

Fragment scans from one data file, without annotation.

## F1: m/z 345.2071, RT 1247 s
Vs (50-100%) | 345.2068
S (20-50%) | 301.1812
M (5-20%) | 283.1682
